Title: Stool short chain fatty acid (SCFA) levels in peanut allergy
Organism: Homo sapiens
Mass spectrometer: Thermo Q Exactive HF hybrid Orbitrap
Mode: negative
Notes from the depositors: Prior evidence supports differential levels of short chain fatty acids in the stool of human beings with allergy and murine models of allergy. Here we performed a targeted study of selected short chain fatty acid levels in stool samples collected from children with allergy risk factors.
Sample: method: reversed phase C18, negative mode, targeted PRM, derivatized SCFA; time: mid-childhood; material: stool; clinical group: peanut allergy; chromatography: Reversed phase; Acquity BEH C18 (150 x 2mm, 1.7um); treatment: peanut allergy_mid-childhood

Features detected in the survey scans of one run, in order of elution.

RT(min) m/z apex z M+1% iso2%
9.76 164.928 6.1e3 - - -
9.76 186.929 6.1e3 - - -
9.77 235.863 1.2e4 - - -
9.77 367.024 7.1e3 - - -
9.77 219.008 5.7e3 - - -
9.77 224.996 9.6e3 - - -
9.77 243.947 8.4e3 - - -
9.77 375.878 7.7e3 - - -
9.77 219.950 7.3e3 - - -
9.77 161.893 7.0e3 - - -
9.77 154.927 6.7e3 - - -
9.77 459.048 6.5e3 - - -
9.77 343.003 6.4e3 - - -
9.77 352.988 6.3e3 - - -
9.77 283.947 5.6e3 - - -
9.78 229.144 2.3e4 - - -
9.78 287.016 1.4e4 - - -
9.78 185.027 6.3e3 - - -
9.78 187.873 5.6e3 - - -
9.78 180.899 5.5e3 - - -
9.78 375.239 9.6e3 - - -
9.78 176.951 7.5e3 - - -
9.78 214.994 5.7e3 - - -
9.78 236.001 5.4e3 - - -
9.78 318.875 5.3e3 - - -
9.79 282.092 8.2e3 - - -
9.79 379.004 7.5e3 - - -
9.79 154.995 7.1e3 - - -
9.79 160.841 6.5e3 - - -
9.79 235.990 1.6e4 - - -
9.79 197.003 7.4e3 - - -
9.79 269.002 7.3e3 - - -
9.79 299.053 7.2e3 - - -
9.79 298.888 6.1e3 - - -
9.79 192.890 6.0e3 - - -
9.79 207.984 5.5e3 - - -
9.79 374.990 9.1e3 - - -
9.79 219.845 6.5e3 - - -
9.80 242.875 6.1e3 - - -
9.80 262.994 8.8e3 - - -
